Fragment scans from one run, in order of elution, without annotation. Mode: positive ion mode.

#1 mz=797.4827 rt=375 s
100.114:58
101.061:100
115.078:999
116.080:74
131.075:64
133.088:497
134.093:72
136.075:57
144.079:82
145.087:79
159.103:104
166.090:55
177.116:321
180.100:57
219.124:56
221.146:68
247.159:78
437.251:56
466.199:75
569.327:105
595.346:84
613.352:55
657.377:82
701.408:70
713.417:67
739.428:69
771.448:61
795.941:62

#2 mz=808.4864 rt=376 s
115.077:999
116.082:83
117.092:44
131.071:46
133.089:638
134.093:106
144.077:61
145.087:52
159.104:107
166.089:55
169.137:49
175.101:102
177.115:353
178.122:70
188.115:58
221.142:78
261.169:56
477.176:44
525.298:45
591.325:48
613.343:56
630.326:44
657.376:47
757.444:46
771.446:74
805.462:79
805.971:106
806.468:56

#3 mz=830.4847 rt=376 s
115.077:391
116.080:25
133.088:129
134.094:30
144.081:38
175.103:31
177.114:62
221.146:27
223.126:28
247.157:25
343.167:26
393.211:24
437.236:29
481.269:71
507.292:33
525.300:37
569.323:32
591.327:24
595.337:37
613.358:44
625.351:23
657.370:45
683.393:35
771.455:37
827.487:94
827.980:103
828.478:47
830.485:999

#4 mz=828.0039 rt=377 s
115.077:999
116.081:102
117.091:55
133.088:462
144.078:75
145.089:57
159.104:88
166.094:62
175.102:89
177.116:418
178.120:57
210.116:51
221.140:123
247.158:86
343.170:50
437.249:52
481.266:55
525.300:68
551.316:55
569.336:64
595.348:92
683.375:49
683.413:53
713.404:74
727.433:53
745.435:52
771.445:73
801.470:52

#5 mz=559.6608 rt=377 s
100.044:70
115.078:999
116.083:163
133.088:241
144.080:89
144.104:143
156.105:101
156.142:164
166.094:85
169.098:68
177.116:150
189.048:90
196.093:76
210.152:109
225.164:70
233.076:104
241.196:87
321.129:99
358.239:100
405.220:62
419.235:91
481.270:78
493.275:70
507.277:68
519.276:81
525.302:92
537.298:69
551.315:70

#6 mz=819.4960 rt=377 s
115.077:999
116.078:112
131.071:83
133.087:369
136.097:64
144.079:102
145.086:60
175.098:66
177.115:217
179.102:71
188.108:85
215.144:72
221.142:88
222.144:61
235.105:69
327.213:78
393.223:67
397.246:69
437.250:61
463.261:78
481.272:71
509.295:68
525.299:75
613.355:107
639.370:67
657.381:75
815.464:70
817.462:93

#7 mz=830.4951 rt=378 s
102.068:42
115.077:999
116.081:79
133.088:547
134.090:64
139.093:43
142.091:77
144.078:69
159.104:78
175.096:53
177.115:235
178.117:41
203.134:52
211.146:40
221.142:122
248.165:44
468.228:56
657.376:52
683.390:43
827.479:65
827.980:88
828.475:67

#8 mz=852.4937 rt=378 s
115.076:476
116.081:30
128.108:37
133.088:152
144.081:30
159.105:54
166.091:31
177.116:174
199.145:30
201.112:42
210.116:32
223.129:50
437.244:50
525.300:39
569.317:63
595.336:67
596.359:33
613.353:67
639.368:34
683.398:48
684.395:31
713.400:59
745.442:51
849.480:61
849.988:100
850.490:68
850.987:78
852.494:999

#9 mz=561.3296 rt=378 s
98.099:87
100.113:102
114.092:100
115.077:999
133.088:265
142.087:127
144.080:91
144.105:400
154.086:102
156.104:226
156.140:639
177.115:125
182.118:105
210.150:99
215.143:112
222.152:97
225.162:94
227.181:87
240.161:110
241.193:214
243.171:132
268.168:155
269.190:162
286.184:111
358.241:200
393.218:89
481.264:99
526.369:114

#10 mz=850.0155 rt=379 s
102.077:69
115.077:999
116.079:80
117.090:71
131.074:79
133.088:466
145.085:77
159.103:92
166.092:102
171.106:88
177.113:286
188.102:66
219.131:82
221.140:67
223.160:95
247.161:108
265.169:67
343.174:77
551.321:88
569.325:110
595.344:184
613.356:126
614.354:86
683.397:88
684.395:77
701.401:74
714.436:70
727.419:84

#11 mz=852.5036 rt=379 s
89.059:53
100.114:66
115.077:949
116.080:90
131.070:46
133.088:341
145.087:68
166.090:81
175.098:50
177.115:295
178.117:55
189.112:47
221.138:46
244.131:46
247.154:81
369.266:50
383.272:53
481.261:55
496.354:83
570.330:46
613.357:54
713.405:44
849.478:74
850.006:58
850.458:62
850.495:50
850.990:53
852.493:999

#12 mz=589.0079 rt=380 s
115.077:999
116.079:79
133.087:311
144.079:154
159.104:66
166.092:123
177.113:211
189.053:63
196.086:74
207.061:65
221.142:66
233.070:72
251.086:80
262.132:83
277.099:110
321.123:116
343.169:458
344.178:127
419.229:77
462.207:216
463.221:153
464.220:103
465.225:76
493.270:75
525.294:102
541.266:63
551.312:87
569.320:129

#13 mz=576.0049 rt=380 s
102.070:49
115.077:999
116.079:100
133.088:403
134.087:43
141.104:57
144.079:52
145.085:79
146.096:49
147.113:76
166.091:64
177.112:251
204.137:73
221.142:74
437.238:70
449.235:55
481.265:51
493.268:42
507.283:48
525.298:72
537.310:62
542.392:44
560.410:106
561.413:47
569.318:87
570.332:44
573.987:108
574.309:101

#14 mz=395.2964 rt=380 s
131.087:428
133.104:491
143.090:585
157.110:393
161.093:431
163.081:533
165.092:428
168.084:389
169.099:456
175.076:519
175.121:543
182.047:519
185.130:666
189.092:585
191.155:410
192.108:473
203.108:498
227.183:428
245.195:575
246.202:543
250.113:389
255.177:648
273.189:449
312.243:452
330.248:599
359.272:999
377.282:575
395.295:739

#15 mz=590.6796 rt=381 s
102.069:63
115.076:999
116.080:53
133.088:320
144.078:89
146.096:86
177.112:156
201.123:43
343.170:471
344.171:123
413.246:48
437.244:52
463.258:60
464.223:51
466.246:42
467.244:61
481.267:54
493.197:50
525.302:121
537.299:59
551.312:55
569.326:90
581.326:60
588.666:121
588.995:85

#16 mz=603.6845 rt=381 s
115.077:999
116.079:71
124.082:81
133.087:170
139.056:61
144.078:119
148.077:60
155.100:59
166.089:117
177.114:201
180.103:317
221.140:70
233.071:90
247.158:61
287.144:130
303.172:224
305.153:125
365.155:69
551.309:62
569.325:91
570.327:86
581.328:62
595.342:65

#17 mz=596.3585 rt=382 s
101.060:60
102.069:92
115.077:999
116.082:85
124.081:50
133.087:353
134.090:43
144.079:54
145.089:100
155.100:44
175.099:66
177.114:296
178.115:59
239.147:47
393.207:96
396.245:41
413.238:42
449.246:45
569.318:49
581.325:68

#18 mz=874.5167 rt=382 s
89.063:121
115.077:999
116.080:190
131.072:152
133.087:536
146.095:99
156.103:91
171.078:83
175.097:146
177.115:541
178.191:95
199.147:201
220.129:88
221.137:119
243.175:88
261.128:105
291.134:88
309.173:100
325.104:113
355.268:112
437.220:89
481.264:92
558.250:96
657.366:149
661.443:97
871.487:90
871.999:91
872.998:86

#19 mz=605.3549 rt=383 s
101.061:62
102.067:79
115.076:999
116.080:104
133.087:352
148.076:260
156.105:63
159.104:97
166.089:743
177.114:174
178.116:57
180.104:423
181.105:61
221.142:61
273.161:186
287.143:101
291.174:260
301.163:64
303.175:151
305.153:211
357.146:73
481.262:81
525.286:67
569.320:58
581.332:56
595.340:68
603.336:97
603.669:69

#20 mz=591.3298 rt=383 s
102.069:50
115.077:520
116.080:52
120.081:56
133.086:110
144.077:50
177.112:122
180.106:84
233.073:42
272.158:53
343.168:999
344.171:274
355.261:70
393.210:50
395.234:46
405.216:43
413.242:83
465.228:67
466.239:111
467.256:44
468.249:63
525.288:59
588.661:63
589.328:43
591.323:122

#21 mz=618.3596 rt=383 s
115.077:999
116.083:75
131.071:59
133.088:248
142.089:56
166.090:66
177.114:214
199.099:55
213.120:56
218.096:87
221.139:59
277.101:62
331.958:97
343.169:58
351.968:56
393.977:77
415.975:72
476.002:89
477.992:128
481.267:71
525.293:107
540.013:434
551.309:64
558.024:95
569.326:106
581.315:67
607.339:70
613.351:84

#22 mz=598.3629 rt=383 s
101.062:49
102.070:64
115.077:999
116.083:92
124.082:68
133.087:431
156.105:41
177.114:212
199.146:48
221.141:43
257.187:49
596.277:47

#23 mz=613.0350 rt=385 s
115.076:999
116.078:62
124.078:53
131.067:45
133.086:443
145.086:84
155.100:41
159.101:45
166.088:54
177.113:165
199.146:68

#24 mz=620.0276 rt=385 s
115.075:999
116.080:82
117.086:81
133.086:298
168.000:83
177.113:143
221.140:120
267.947:76
329.960:117
331.957:221
351.962:136
353.960:216
393.207:84
393.973:388
413.980:199
415.971:182
455.990:183
457.981:120
475.998:375
477.990:361
527.206:91
540.006:696
541.012:195
558.017:334
602.026:121
613.353:95
618.008:129
618.336:131

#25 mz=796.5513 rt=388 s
100.112:119
114.090:52
128.105:202
142.086:59
156.101:301
157.104:44
171.148:99
199.143:837
200.145:93
210.147:227
211.148:60
213.194:95
224.164:324
225.163:47
312.226:276
313.231:71
326.242:800
327.246:182
340.219:54
364.256:90
368.286:54
379.290:43
439.325:999
440.327:370
441.334:74
491.353:59
604.441:126
622.450:98

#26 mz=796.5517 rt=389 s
100.111:91
128.107:213
142.086:97
156.100:351
171.147:102
199.143:999
200.146:158
210.147:165
213.195:111
224.162:322
225.169:55
255.202:77
269.185:48
312.227:422
313.229:64
326.241:799
327.245:146
340.221:125
364.261:68
368.290:63
439.325:945
440.326:268
441.334:57
491.361:60
604.438:135
622.451:105
623.460:46
778.530:47

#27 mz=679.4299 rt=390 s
100.111:277
114.090:437
115.075:519
128.106:713
129.108:89
133.085:291
142.085:646
143.086:129
144.102:130
156.100:733
171.149:252
177.109:161
188.109:88
199.143:999
200.145:119
210.150:142
213.122:157
224.162:154
225.165:109
241.190:153
268.163:96
298.211:97
312.224:113
326.242:251
364.192:92
379.290:110
425.310:88
595.331:87

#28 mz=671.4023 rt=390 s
100.110:280
102.066:105
114.088:142
115.075:999
116.074:140
128.107:158
133.085:610
142.085:399
143.085:101
156.102:218
159.104:155
172.131:117
177.111:520
199.143:215
210.149:151
224.165:117
257.192:101
270.183:140
284.200:150
293.151:134
331.131:111
343.161:118
361.273:114
379.287:145
406.193:108
411.296:117
425.306:138
501.271:104

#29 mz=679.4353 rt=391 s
100.111:335
114.090:404
115.075:148
128.106:616
133.085:68
142.085:658
156.101:660
157.102:127
171.149:270
199.143:999
200.147:189
210.149:49
213.121:132
217.155:113
224.162:110
241.191:88
298.211:107
312.224:168
323.229:50
326.238:218
327.243:63
331.125:53
349.148:52
379.299:54
425.311:140
426.306:95
439.325:98
514.359:113

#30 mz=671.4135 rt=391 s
100.112:999
114.090:375
115.075:899
128.108:390
133.085:214
134.086:244
142.084:594
156.102:584
157.099:242
159.101:197
172.131:235
177.108:210
185.129:215
197.124:186
199.142:498
210.149:417
222.142:267
224.162:199
227.174:304
270.179:292
293.153:347
299.138:214
301.159:227
303.135:199
312.232:283
323.228:185
364.183:182
406.198:311

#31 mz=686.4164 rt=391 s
89.057:234
100.112:581
115.074:999
124.078:248
128.106:386
129.098:253
133.084:790
142.084:350
145.086:199
156.098:355
157.096:248
171.143:244
172.131:330
177.113:243
182.123:217
199.141:620
200.145:199
243.170:320
271.163:234
293.151:485
314.202:217
326.179:226
344.181:209
349.142:202
427.311:205
569.297:234
629.882:318
686.419:200

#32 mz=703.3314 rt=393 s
115.075:41
290.100:56
300.158:50
343.162:53
381.141:154
382.151:74
411.151:78
453.163:384
454.171:473
455.178:461
456.183:126
578.248:999
579.252:402
580.256:88
703.331:438

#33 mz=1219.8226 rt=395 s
271.168:58
335.235:146
353.246:828
354.249:216
355.253:46
371.257:458
372.260:118
389.267:999
390.270:271
407.278:633
408.280:164
813.549:188
814.552:92

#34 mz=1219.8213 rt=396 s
335.234:68
353.245:596
354.247:195
371.255:368
372.259:119
389.267:799
390.270:237
407.277:999
408.281:248
409.283:63
813.548:124
814.553:55

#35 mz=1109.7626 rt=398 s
100.113:165
128.109:184
142.087:257
156.103:345
227.177:602
240.162:100
270.183:120
271.203:195
340.261:696
341.267:127
354.276:322
395.270:107
397.285:105
413.279:257
467.363:137
496.352:131
512.351:347
607.421:98
639.452:536
640.449:137
736.539:150
737.542:103
752.535:999
753.537:530
754.533:139
935.663:215
936.667:204
1109.763:322

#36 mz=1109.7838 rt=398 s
100.115:222
128.110:157
142.090:250
156.105:410
227.181:582
240.166:95
270.189:143
271.205:175
340.269:768
341.268:160
354.284:299
395.275:91
397.291:94
413.286:269
467.371:89
496.360:107
512.357:287
607.433:91
639.461:421
640.463:141
734.536:88
736.551:108
752.549:999
753.551:465
754.554:117
935.680:248
936.680:172
1109.787:281

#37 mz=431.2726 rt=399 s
242.126:17
261.137:423
262.142:60
263.144:21
288.130:23
310.246:28
429.270:76
431.273:999

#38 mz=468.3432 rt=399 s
100.115:319
107.085:160
114.094:291
128.109:399
142.090:156
143.087:213
144.105:365
146.121:743
156.103:245
156.141:375
169.138:149
172.137:160
184.135:149
199.147:285
203.155:137
210.154:269
217.159:725
224.169:240
227.146:146
241.199:144
257.196:138
302.217:136
335.248:143
342.247:210
353.258:146
371.267:257
429.273:999
430.275:259

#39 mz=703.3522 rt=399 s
290.114:195
299.145:79
301.160:86
343.175:427
353.153:73
353.263:62
354.158:68
365.155:68
381.154:218
411.161:69
437.187:112
441.174:69
453.177:495
454.183:502
455.193:465
456.199:141
464.224:71
466.253:70
467.246:73
576.245:71
577.250:64
578.263:999
578.335:84
579.266:483
580.267:92
591.334:335
592.333:125
703.354:369

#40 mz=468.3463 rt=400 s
100.042:378
100.115:328
114.095:315
128.110:350
142.090:270
144.108:357
146.122:523
147.122:157
156.107:216
166.126:249
171.153:234
172.135:351
197.134:249
199.150:309
210.153:305
211.161:163
217.161:425
218.158:213
224.168:178
237.164:157
240.161:225
257.196:300
353.261:260
354.261:330
371.269:375
429.275:999
430.278:366
448.295:195

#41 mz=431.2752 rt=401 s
121.107:34
137.136:20
140.147:26
149.139:23
150.132:40
153.134:25
162.113:22
164.149:26
175.117:21
216.114:54
224.119:23
225.138:23
242.126:26
243.123:20
244.147:21
256.135:21
261.138:426
262.141:54
263.030:23
288.135:20
292.232:41
293.226:22
294.259:40
310.245:54
353.256:38
371.275:22
429.274:126
431.276:999

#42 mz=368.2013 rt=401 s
91.059:369
116.072:266
117.075:242
119.088:406
131.092:303
132.015:999
135.124:233
142.024:246
143.088:356
145.104:482
151.065:236
155.090:301
157.101:288
163.117:264
170.110:290
171.078:266
193.105:351
197.134:305
211.155:268
219.130:364
223.160:255
262.169:528
301.161:266
308.175:523
322.195:432
335.243:628
353.260:716
368.202:410

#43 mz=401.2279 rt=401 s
173.084:23
231.092:426
232.095:54
343.218:61
344.225:17
383.214:30
401.228:999

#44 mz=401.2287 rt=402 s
173.085:30
231.091:525
232.093:41
343.220:68
383.217:29
401.229:999

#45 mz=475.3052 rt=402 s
100.115:21
121.069:15
156.105:20
202.153:15
256.174:15
305.168:366
306.170:46
418.265:15
475.304:999

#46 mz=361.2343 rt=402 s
99.047:145
100.115:267
103.044:321
123.051:151
126.070:138
127.044:177
128.109:226
133.109:305
136.126:136
143.088:149
152.077:146
154.087:140
156.135:212
160.129:181
164.093:153
166.096:169
177.053:138
184.129:146
187.120:171
197.161:999
198.165:134
207.080:301
212.173:138
223.075:136
226.114:138
253.103:145
280.884:140
343.177:350

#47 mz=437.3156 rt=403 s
100.109:68
123.059:439
129.120:74
133.106:87
139.116:60
141.071:442
142.074:66
145.106:66
156.107:69
156.142:133
157.106:54
159.123:63
166.087:73
169.123:58
184.134:77
197.163:145
199.148:61
224.170:112
241.197:71
270.193:58
310.205:72
312.231:63
321.124:66
353.256:55
417.278:61
419.301:192
420.313:120
437.316:999

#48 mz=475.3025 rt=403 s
128.109:23
151.084:16
202.149:16
305.167:399
306.170:71
473.336:21
475.302:999

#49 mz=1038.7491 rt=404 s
100.114:142
128.110:141
142.090:155
156.106:398
199.150:328
210.155:120
224.171:176
227.182:330
228.184:85
270.188:90
271.204:94
312.236:184
326.251:568
340.267:284
354.286:206
413.285:126
439.340:999
440.340:175
467.375:107
512.365:160
620.454:113
621.457:99
638.469:142
639.466:343
640.471:147
752.550:427
753.551:198
1038.753:337

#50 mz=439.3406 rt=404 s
121.103:204
123.059:217
128.109:204
133.100:104
135.085:121
135.119:288
140.045:107
141.070:306
156.107:218
157.107:108
166.164:119
168.106:106
173.133:117
180.103:114
196.115:90
197.159:999
198.159:205
199.153:195
201.127:100
202.106:108
210.154:269
216.158:101
241.136:102
291.222:106
343.172:139
423.338:94
428.285:93
437.313:599

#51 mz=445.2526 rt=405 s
217.110:35
275.117:550
276.120:74
387.244:102
427.241:67
445.252:999

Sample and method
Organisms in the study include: Homo sapiens, Rattus norvegicus
Instrument: maXis
Preparation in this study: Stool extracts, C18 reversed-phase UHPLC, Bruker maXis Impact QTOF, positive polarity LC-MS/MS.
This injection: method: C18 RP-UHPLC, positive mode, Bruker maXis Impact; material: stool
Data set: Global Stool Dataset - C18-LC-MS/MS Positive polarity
